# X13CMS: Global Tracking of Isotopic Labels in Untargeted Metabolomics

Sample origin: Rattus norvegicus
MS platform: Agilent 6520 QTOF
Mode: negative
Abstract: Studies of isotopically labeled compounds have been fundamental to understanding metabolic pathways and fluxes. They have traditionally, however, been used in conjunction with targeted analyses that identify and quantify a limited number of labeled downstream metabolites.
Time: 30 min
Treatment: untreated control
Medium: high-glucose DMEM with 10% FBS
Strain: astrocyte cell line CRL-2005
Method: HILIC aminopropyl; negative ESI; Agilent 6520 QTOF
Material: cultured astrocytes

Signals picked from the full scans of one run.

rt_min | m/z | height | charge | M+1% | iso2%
3.50 | 90.010 | 2.4e4 | - | - | -
3.57 | 297.150 | 1.9e5 | 1 | 19 | 7
3.61 | 112.051 | 2.3e5 | 1 | 7 | 1
4.13 | 111.019 | 3.2e4 | - | - | -
4.14 | 327.230 | 1.3e4 | - | - | -
4.17 | 253.090 | 2.1e4 | 1 | 13 | -
4.24 | 243.060 | 2.6e4 | - | - | -
4.25 | 285.268 | 5.2e4 | - | - | -
4.27 | 229.052 | 1.5e4 | - | - | -
4.27 | 263.095 | 1.4e4 | - | - | -
4.29 | 379.248 | 4.0e4 | 1 | 26 | -
4.30 | 283.262 | 2.2e6 | 1 | 20 | -
4.30 | 567.529 | 2.3e4 | - | - | -
4.35 | 405.318 | 3.5e4 | 1 | 26 | -
4.35 | 281.105 | 1.7e4 | - | - | -
4.41 | 181.070 | 1.4e5 | - | - | -
4.41 | 121.049 | 1.4e5 | - | - | -
4.43 | 303.230 | 1.8e4 | - | - | -
4.44 | 165.075 | 3.7e4 | - | - | -
4.49 | 281.246 | 2.8e5 | 1 | 19 | -
4.52 | 187.006 | 1.1e5 | 1 | 9 | 6
4.54 | 377.283 | 1.3e4 | 1 | 29 | -
4.61 | 93.009 | 2.4e4 | - | - | -
4.64 | 269.246 | 5.8e4 | - | - | -
4.72 | 279.230 | 5.2e4 | - | - | -
4.74 | 539.499 | 2.1e4 | 1 | 39 | -
4.75 | 267.230 | 3.0e4 | - | - | -
4.77 | 172.988 | 3.2e4 | - | - | -
4.89 | 351.218 | 7.3e4 | 1 | 23 | 10
4.91 | 255.231 | 5.1e6 | 1 | 19 | 2
4.91 | 511.468 | 9.3e4 | 1 | 37 | 7
4.94 | 337.232 | 1.5e4 | - | - | -
4.97 | 241.071 | 3.2e4 | - | - | -
4.99 | 407.297 | 1.3e4 | - | - | -
5.02 | 253.215 | 1.6e5 | 1 | 18 | -
5.07 | 188.985 | 2.3e4 | - | - | -
5.13 | 435.293 | 1.6e5 | 1 | 25 | 5
5.22 | 297.241 | 2.2e4 | - | - | -
5.25 | 883.525 | 1.5e4 | - | - | -
5.27 | 241.215 | 7.8e4 | 1 | 17 | -
5.27 | 477.304 | 1.7e4 | 1 | 33 | -
5.33 | 215.031 | 7.3e4 | - | - | -
5.33 | 463.323 | 5.3e4 | 1 | 27 | 7
5.39 | 239.199 | 1.4e4 | - | - | -
5.50 | 153.016 | 3.1e4 | - | - | -
5.57 | 217.031 | 2.5e4 | - | - | -
5.60 | 211.079 | 1.5e4 | - | - | -
5.61 | 151.060 | 7.4e4 | - | - | -
5.61 | 482.171 | 3.0e4 | - | - | -
5.63 | 227.200 | 1.6e5 | 1 | 15 | 2
5.64 | 627.191 | 2.8e4 | 1 | 29 | -
5.68 | 447.130 | 4.2e4 | - | - | -
5.82 | 57.977 | 1.3e4 | - | - | -
5.86 | 256.057 | 2.3e4 | - | - | -
5.94 | 242.052 | 6.0e4 | 1 | 12 | -
5.96 | 283.077 | 2.5e4 | 1 | 13 | -
5.99 | 61.989 | 7.5e4 | - | - | -
6.00 | 280.102 | 1.8e4 | - | - | -
6.04 | 213.184 | 2.2e4 | - | - | -
6.05 | 220.081 | 3.6e4 | 1 | 13 | -
6.05 | 400.143 | 2.0e4 | 1 | 23 | -
6.05 | 269.213 | 1.2e4 | 1 | 21 | -
6.08 | 449.152 | 1.5e4 | 1 | 26 | -
6.25 | 261.057 | 2.0e4 | - | - | -
6.27 | 299.198 | 1.8e4 | 1 | 23 | -
6.29 | 141.016 | 3.3e4 | - | - | -
6.30 | 181.069 | 6.2e5 | 1 | 7 | 1
6.30 | 479.276 | 1.5e4 | 1 | 36 | 36
6.33 | 321.078 | 1.4e4 | - | - | -
6.35 | 126.904 | 4.5e4 | - | - | -
6.40 | 82.954 | 4.0e4 | - | - | -
6.40 | 367.063 | 1.4e4 | - | - | -
6.40 | 84.951 | 1.3e4 | - | - | -
6.44 | 199.169 | 3.3e4 | - | - | -
6.50 | 150.053 | 2.5e4 | - | - | -
6.52 | 168.066 | 4.3e5 | 1 | 9 | -
6.57 | 348.127 | 4.9e4 | 1 | 18 | -
6.66 | 454.139 | 1.3e4 | - | - | -
6.83 | 241.085 | 2.5e4 | - | - | -
6.85 | 157.036 | 9.1e5 | 1 | 6 | -
6.87 | 42.000 | 3.0e4 | - | - | -
6.87 | 112.977 | 1.6e4 | - | - | -
6.88 | 110.975 | 3.0e5 | - | - | -
6.88 | 291.041 | 2.4e4 | - | - | -
6.88 | 97.006 | 1.8e4 | - | - | -
6.88 | 79.958 | 1.3e4 | - | - | -
6.90 | 337.088 | 1.1e5 | 1 | 13 | -
6.90 | 114.029 | 4.5e4 | - | - | -
6.91 | 517.090 | 2.1e4 | - | - | -
6.91 | 209.066 | 1.7e4 | - | - | -
6.91 | 545.177 | 1.6e4 | - | - | -
6.97 | 240.079 | 7.8e4 | - | - | -
6.99 | 885.540 | 2.2e4 | 1 | 52 | -
6.99 | 163.049 | 1.3e4 | - | - | -
7.02 | 883.526 | 1.6e4 | - | - | -
7.02 | 207.011 | 1.5e4 | - | - | -
7.04 | 87.009 | 6.2e4 | - | - | -
7.04 | 433.205 | 1.4e4 | - | - | -
7.08 | 125.024 | 2.3e4 | - | - | -
7.12 | 361.125 | 7.1e4 | - | - | -
7.30 | 861.542 | 1.5e4 | - | - | -
7.38 | 61.989 | 1.3e6 | - | - | -
7.38 | 242.051 | 9.1e5 | 1 | 8 | -
7.40 | 244.062 | 3.9e4 | - | - | -
7.47 | 516.187 | 2.0e4 | - | - | -
7.49 | 129.055 | 9.9e5 | - | - | -
7.49 | 309.117 | 4.9e5 | - | - | -
7.51 | 249.062 | 1.5e4 | - | - | -
7.55 | 157.122 | 4.7e4 | - | - | -
7.55 | 337.184 | 1.7e4 | - | - | -
7.57 | 483.166 | 1.6e4 | - | - | -
7.66 | 283.162 | 1.7e4 | - | - | -
7.68 | 130.087 | 2.1e6 | 1 | 8 | 1
7.69 | 310.149 | 6.7e6 | 1 | 16 | -
7.72 | 107.034 | 1.3e5 | - | - | -
7.85 | 161.045 | 9.4e5 | 1 | 7 | -
7.87 | 333.089 | 1.3e5 | 1 | 20 | -
7.87 | 72.018 | 1.3e4 | - | - | -
7.88 | 179.056 | 8.8e6 | 1 | 8 | -
7.88 | 513.151 | 3.7e5 | 1 | 26 | 10
7.88 | 192.048 | 4.7e4 | 1 | 23 | -
7.90 | 115.039 | 1.1e5 | - | - | -
7.90 | 120.038 | 5.1e4 | - | - | -
7.90 | 144.037 | 2.5e4 | - | - | -
7.91 | 295.102 | 6.1e4 | - | - | -
7.93 | 149.045 | 1.6e5 | - | - | -
7.93 | 91.029 | 1.4e4 | - | - | -
7.94 | 90.028 | 6.6e4 | - | - | -
7.97 | 113.024 | 4.4e5 | - | - | -
7.97 | 143.034 | 3.6e5 | - | - | -
7.97 | 85.030 | 3.9e4 | - | - | -
7.97 | 269.086 | 3.3e4 | - | - | -
7.99 | 89.025 | 1.8e6 | - | - | -
7.99 | 359.118 | 1.7e6 | 1 | 14 | -
8.01 | 119.035 | 1.0e6 | - | - | -
8.01 | 101.024 | 3.4e5 | - | - | -
8.01 | 299.096 | 6.5e4 | - | - | -
8.02 | 71.015 | 3.2e5 | - | - | -
8.02 | 95.014 | 2.6e4 | - | - | -
8.02 | 83.016 | 1.4e4 | - | - | -
8.04 | 429.174 | 3.1e4 | - | - | -
8.04 | 321.079 | 2.5e4 | - | - | -
8.04 | 60.018 | 1.8e4 | - | - | -
8.05 | 131.034 | 1.9e5 | - | - | -
8.05 | 249.112 | 1.3e4 | - | - | -
8.07 | 102.028 | 1.6e4 | - | - | -
8.08 | 239.076 | 8.6e5 | - | - | -
8.08 | 225.061 | 3.4e4 | - | - | -
8.12 | 261.057 | 2.7e4 | - | - | -
8.12 | 291.069 | 1.3e4 | - | - | -
8.13 | 323.105 | 2.0e4 | - | - | -
8.16 | 381.099 | 4.7e4 | - | - | -
8.21 | 487.173 | 2.3e6 | 1 | 26 | 9
8.29 | 423.232 | 2.1e4 | - | - | -
8.29 | 243.170 | 1.7e4 | - | - | -
8.44 | 326.144 | 1.3e4 | - | - | -
8.55 | 283.162 | 1.2e4 | - | - | -
8.65 | 212.089 | 1.7e4 | - | - | -
8.66 | 289.100 | 2.1e4 | - | - | -
8.66 | 514.155 | 1.4e4 | - | - | -
8.68 | 255.112 | 1.8e4 | - | - | -
8.71 | 307.111 | 1.5e6 | 1 | 18 | -
8.72 | 333.090 | 3.8e5 | 1 | 19 | 7
8.72 | 229.134 | 3.1e4 | - | - | -
8.72 | 498.286 | 2.8e4 | 1 | 37 | -
8.74 | 509.154 | 1.9e4 | - | - | -
8.79 | 329.093 | 1.3e4 | - | - | -
8.82 | 637.209 | 1.7e4 | 1 | 38 | -
8.85 | 615.228 | 2.4e4 | 1 | 39 | 20
9.05 | 494.170 | 2.7e4 | 1 | 31 | 11
9.27 | 344.134 | 1.3e6 | 1 | 18 | -
9.27 | 371.058 | 1.5e5 | 1 | 22 | -
9.30 | 366.115 | 2.0e4 | - | - | -
9.32 | 329.185 | 4.2e4 | - | - | -
9.32 | 373.058 | 1.3e4 | - | - | -
9.34 | 346.140 | 4.6e4 | - | - | -
9.40 | 258.074 | 2.3e4 | - | - | -
9.43 | 246.074 | 4.8e4 | 1 | 15 | -
9.48 | 211.080 | 1.4e4 | - | - | -
9.55 | 260.980 | 1.4e5 | - | - | -
9.55 | 258.981 | 1.4e5 | - | - | -
9.55 | 78.919 | 1.3e5 | - | - | -
9.59 | 80.917 | 1.3e5 | - | - | -
9.73 | 164.071 | 2.3e6 | - | - | -
9.76 | 147.045 | 4.2e4 | - | - | -
9.76 | 352.134 | 2.3e4 | 1 | 21 | -
9.79 | 165.074 | 2.4e5 | 1 | 9 | -
9.80 | 351.131 | 1.1e5 | - | - | -
9.84 | 538.190 | 1.3e4 | 1 | 38 | -
9.90 | 260.058 | 2.1e4 | - | - | -
9.98 | 350.153 | 1.6e4 | - | - | -
9.99 | 376.144 | 1.7e4 | 1 | 24 | -
10.18 | 303.131 | 2.8e4 | - | - | -
10.35 | 297.136 | 3.4e4 | - | - | -
10.38 | 335.104 | 1.5e4 | - | - | -
10.40 | 296.134 | 2.5e5 | - | - | -
10.57 | 139.984 | 2.7e4 | - | - | -
10.62 | 198.074 | 1.8e4 | - | - | -
10.63 | 242.050 | 3.7e4 | - | - | -
10.63 | 256.235 | 1.4e4 | - | - | -
10.76 | 61.989 | 4.4e4 | - | - | -
10.76 | 255.131 | 2.6e4 | - | - | -
10.76 | 212.060 | 2.6e4 | - | - | -
10.79 | 230.046 | 1.8e4 | - | - | -
10.80 | 329.110 | 3.9e4 | - | - | -
10.84 | 287.103 | 2.3e4 | - | - | -
10.85 | 116.072 | 1.8e6 | 1 | 6 | -
10.85 | 328.106 | 2.8e5 | - | - | -
10.85 | 279.080 | 2.6e4 | - | - | -
10.88 | 330.107 | 2.0e4 | - | - | -
10.95 | 319.076 | 1.8e4 | - | - | -
11.20 | 149.048 | 5.8e4 | - | - | -
11.24 | 150.040 | 3.5e4 | - | - | -
11.26 | 148.043 | 7.5e5 | - | - | -
11.34 | 46.997 | 3.2e4 | - | - | -
11.35 | 135.033 | 1.1e5 | 1 | 7 | -
11.38 | 374.117 | 3.1e4 | - | - | -
11.43 | 352.131 | 1.3e4 | 1 | 30 | -
11.49 | 175.042 | 2.2e4 | - | - | -
11.56 | 204.085 | 6.6e4 | - | - | -
11.56 | 430.157 | 1.3e4 | 1 | 21 | -
11.57 | 383.144 | 1.5e5 | - | - | -
11.62 | 384.147 | 3.0e4 | - | - | -
11.62 | 342.144 | 1.5e4 | 1 | 28 | -
11.63 | 203.082 | 5.4e5 | - | - | -
11.65 | 429.154 | 4.2e4 | - | - | -
11.65 | 225.065 | 1.2e4 | 1 | 25 | -
11.66 | 407.170 | 2.3e4 | 1 | 31 | 7
11.71 | 299.072 | 1.3e4 | 1 | 24 | -
11.73 | 176.039 | 1.8e4 | - | - | -
11.87 | 285.099 | 1.7e4 | - | - | -
11.93 | 334.148 | 3.4e4 | 1 | 20 | -
11.95 | 356.132 | 2.9e4 | 1 | 21 | -
11.98 | 373.131 | 1.5e4 | - | - | -
12.04 | 192.066 | 3.0e5 | - | - | -
12.09 | 372.128 | 8.0e4 | - | - | -
12.12 | 94.981 | 4.2e4 | - | - | -
12.13 | 74.025 | 2.1e4 | - | - | -
12.15 | 193.066 | 4.0e4 | - | - | -
12.15 | 207.069 | 2.5e4 | - | - | -
12.49 | 155.001 | 4.6e4 | - | - | -
12.49 | 121.029 | 2.3e4 | 1 | 9 | -
12.53 | 166.018 | 3.1e4 | - | - | -
12.53 | 158.081 | 1.5e4 | - | - | -
12.54 | 160.044 | 1.8e4 | - | - | -
12.70 | 152.001 | 1.5e4 | - | - | -
12.73 | 78.919 | 1.9e4 | - | - | -
12.73 | 80.917 | 1.8e4 | - | - | -
12.76 | 258.981 | 1.5e4 | - | - | -
12.78 | 260.981 | 1.5e4 | - | - | -
12.87 | 311.129 | 1.6e4 | - | - | -
12.95 | 242.175 | 1.1e5 | 1 | 15 | 2
13.07 | 124.991 | 1.3e4 | - | - | -
13.12 | 310.125 | 1.2e5 | - | - | -
13.12 | 359.118 | 4.4e4 | - | - | -
13.13 | 240.079 | 4.2e4 | 1 | 27 | -
13.17 | 283.112 | 6.5e4 | - | - | -
13.18 | 239.076 | 4.6e5 | - | - | -
13.20 | 261.130 | 2.7e4 | - | - | -
13.20 | 131.064 | 1.6e4 | - | - | -
13.20 | 436.163 | 1.4e4 | - | - | -
13.23 | 141.016 | 3.4e4 | - | - | -
13.23 | 332.106 | 1.8e4 | - | - | -
13.24 | 112.985 | 1.6e4 | - | - | -
13.26 | 130.063 | 2.6e5 | - | - | -
13.51 | 178.051 | 3.6e4 | - | - | -
13.53 | 188.020 | 1.8e4 | 1 | 8 | 32
13.81 | 215.032 | 3.9e5 | 1 | 7 | 32
13.82 | 88.041 | 1.3e5 | - | - | -
13.85 | 690.312 | 1.4e4 | - | - | -
13.87 | 297.107 | 3.2e4 | 1 | 13 | -
13.93 | 166.038 | 7.5e4 | - | - | -
13.93 | 355.065 | 1.8e4 | 1 | 14 | 69
13.98 | 418.109 | 1.2e4 | - | - | -
13.99 | 168.035 | 2.3e4 | - | - | -
14.42 | 114.055 | 8.5e4 | - | - | -
14.57 | 96.970 | 1.9e4 | - | - | -
14.68 | 786.522 | 2.4e4 | 1 | 47 | 30
14.78 | 343.087 | 4.0e4 | - | - | -
14.82 | 307.110 | 5.2e4 | 1 | 19 | -
14.82 | 261.055 | 1.9e4 | - | - | -
14.87 | 34.970 | 3.7e4 | - | - | -
14.89 | 345.085 | 1.8e4 | - | - | -
14.93 | 469.161 | 1.4e4 | 1 | 29 | -
14.95 | 36.967 | 1.8e4 | - | - | -
14.96 | 247.039 | 6.1e4 | - | - | -
14.96 | 221.052 | 4.6e4 | - | - | -
14.96 | 223.049 | 1.6e4 | - | - | -
14.98 | 132.012 | 2.4e4 | 1 | 9 | 6
15.03 | 377.083 | 2.6e4 | 1 | 20 | 37
15.04 | 73.030 | 1.3e4 | - | - | -
15.17 | 249.027 | 5.1e4 | 1 | 10 | -
15.17 | 271.002 | 4.7e4 | 1 | 8 | 12
15.17 | 79.957 | 2.5e4 | - | - | -
15.18 | 124.007 | 3.8e5 | 1 | 4 | 5
15.23 | 181.965 | 5.0e4 | 1 | 4 | 38
15.23 | 239.923 | 1.3e4 | - | - | -
15.25 | 273.125 | 6.1e4 | 2 | 29 | -
15.25 | 268.799 | 1.4e4 | - | - | -
15.26 | 92.928 | 7.5e4 | - | - | -
15.26 | 94.925 | 4.9e4 | - | - | -
15.26 | 44.999 | 1.5e4 | - | - | -
15.31 | 102.956 | 1.4e4 | - | - | -
15.32 | 127.001 | 4.8e4 | 1 | 5 | -
15.32 | 181.008 | 1.7e4 | - | - | -
15.32 | 99.006 | 1.6e4 | - | - | -
15.36 | 291.006 | 1.7e4 | - | - | -
15.37 | 373.008 | 1.9e4 | 1 | 13 | -
15.37 | 345.014 | 1.5e4 | - | - | -
15.37 | 455.011 | 1.4e4 | 1 | 16 | -
15.40 | 537.013 | 1.3e4 | 1 | 23 | -
15.43 | 656.992 | 1.3e4 | 1 | 23 | -
15.51 | 738.994 | 1.6e4 | 1 | 23 | -
15.56 | 820.996 | 1.5e4 | - | - | -
15.56 | 902.997 | 1.4e4 | - | - | -
15.79 | 471.031 | 1.7e4 | - | - | -
15.82 | 880.037 | 1.8e4 | - | - | -
15.82 | 990.018 | 1.4e4 | - | - | -
15.84 | 962.037 | 1.3e4 | 1 | 34 | -
15.86 | 1031.013 | 1.2e4 | - | - | -
15.89 | 387.024 | 5.7e5 | - | - | -
15.89 | 553.033 | 2.0e4 | - | - | -
15.90 | 633.031 | 3.6e5 | - | - | -
15.92 | 715.034 | 3.0e5 | 1 | 20 | -
15.92 | 961.037 | 4.6e4 | - | - | -
15.93 | 142.020 | 8.2e4 | - | - | -
15.93 | 306.025 | 4.6e4 | - | - | -
15.93 | 920.029 | 1.6e4 | 2 | 58 | -
15.95 | 469.027 | 5.0e5 | - | - | -
15.95 | 552.032 | 7.5e4 | - | - | -
15.95 | 879.036 | 6.8e4 | - | - | -
15.96 | 1125.035 | 1.7e4 | 1 | 43 | -
15.96 | 1002.030 | 1.5e4 | 1 | 36 | -
15.96 | 1100.995 | 1.3e4 | - | - | -
16.00 | 1043.036 | 2.9e4 | 1 | 34 | -
16.00 | 798.037 | 2.4e4 | - | - | -
16.00 | 949.012 | 1.4e4 | - | - | -
16.01 | 141.017 | 1.8e6 | - | - | -
16.01 | 305.022 | 5.3e5 | - | - | -
16.03 | 551.029 | 4.9e5 | - | - | -
16.04 | 470.029 | 6.6e4 | - | - | -
16.06 | 634.034 | 6.5e4 | - | - | -
16.09 | 143.021 | 1.9e4 | - | - | -
16.09 | 908.019 | 1.5e4 | - | - | -
16.11 | 635.036 | 1.8e4 | - | - | -
16.12 | 223.019 | 3.1e5 | - | - | -
16.12 | 797.035 | 1.0e5 | - | - | -
16.12 | 388.027 | 6.1e4 | - | - | -
16.18 | 717.037 | 1.7e4 | - | - | -
16.21 | 867.010 | 1.3e4 | 2 | 54 | -
16.23 | 224.022 | 2.1e4 | - | - | -
16.25 | 1018.993 | 1.7e4 | - | - | -
16.28 | 389.028 | 1.5e4 | - | - | -
16.48 | 580.055 | 1.5e4 | - | - | -
16.56 | 744.051 | 1.6e4 | - | - | -
16.56 | 416.050 | 1.6e4 | - | - | -
16.56 | 662.056 | 1.5e4 | 1 | 25 | -
16.57 | 498.052 | 1.5e4 | 1 | 20 | -
16.64 | 170.043 | 2.4e4 | - | - | -
16.75 | 612.057 | 1.6e4 | - | - | -
16.86 | 262.068 | 2.9e4 | - | - | -
16.87 | 530.055 | 1.6e4 | - | - | -
16.87 | 448.054 | 1.6e4 | 1 | 22 | -
16.87 | 776.060 | 1.3e4 | - | - | -
16.90 | 180.065 | 8.9e4 | - | - | -
16.90 | 694.059 | 1.6e4 | - | - | -
17.28 | 206.009 | 2.8e4 | - | - | -
17.34 | 936.993 | 2.1e4 | - | - | -
17.50 | 854.991 | 3.0e4 | - | - | -
17.56 | 772.990 | 3.7e4 | - | - | -
17.62 | 774.989 | 1.4e4 | - | - | -
17.73 | 690.989 | 6.3e4 | 1 | 21 | -
17.83 | 528.982 | 2.9e4 | - | - | -
17.83 | 610.985 | 2.6e4 | - | - | -
17.84 | 608.986 | 7.3e4 | - | - | -
17.86 | 692.987 | 2.3e4 | - | - | -
17.97 | 830.947 | 1.7e4 | - | - | -
18.03 | 832.945 | 1.2e4 | - | - | -
18.09 | 526.984 | 8.5e4 | - | - | -
18.11 | 748.946 | 2.1e4 | 1 | 41 | 73
18.11 | 668.945 | 1.8e4 | - | - | -
18.12 | 666.944 | 2.5e4 | - | - | -
18.17 | 446.980 | 3.4e4 | - | - | -
18.17 | 586.943 | 1.8e4 | - | - | -
18.18 | 362.979 | 1.2e5 | - | - | -
18.18 | 444.982 | 9.6e4 | - | - | -
18.20 | 527.988 | 1.3e4 | - | - | -
18.22 | 364.977 | 4.0e4 | - | - | -
18.22 | 504.940 | 1.7e4 | - | - | -
18.23 | 198.974 | 3.7e4 | - | - | -
18.23 | 502.940 | 2.6e4 | - | - | -
18.25 | 282.974 | 3.1e4 | - | - | -
18.25 | 584.942 | 2.7e4 | - | - | -
18.25 | 422.936 | 1.9e4 | - | - | -
18.26 | 280.977 | 9.4e4 | - | - | -
18.26 | 610.057 | 1.3e4 | - | - | -
18.33 | 118.969 | 9.8e4 | - | - | -
18.33 | 338.935 | 3.4e4 | - | - | -
18.33 | 340.933 | 2.2e4 | 1 | 9 | -
18.34 | 200.972 | 1.3e4 | - | - | -
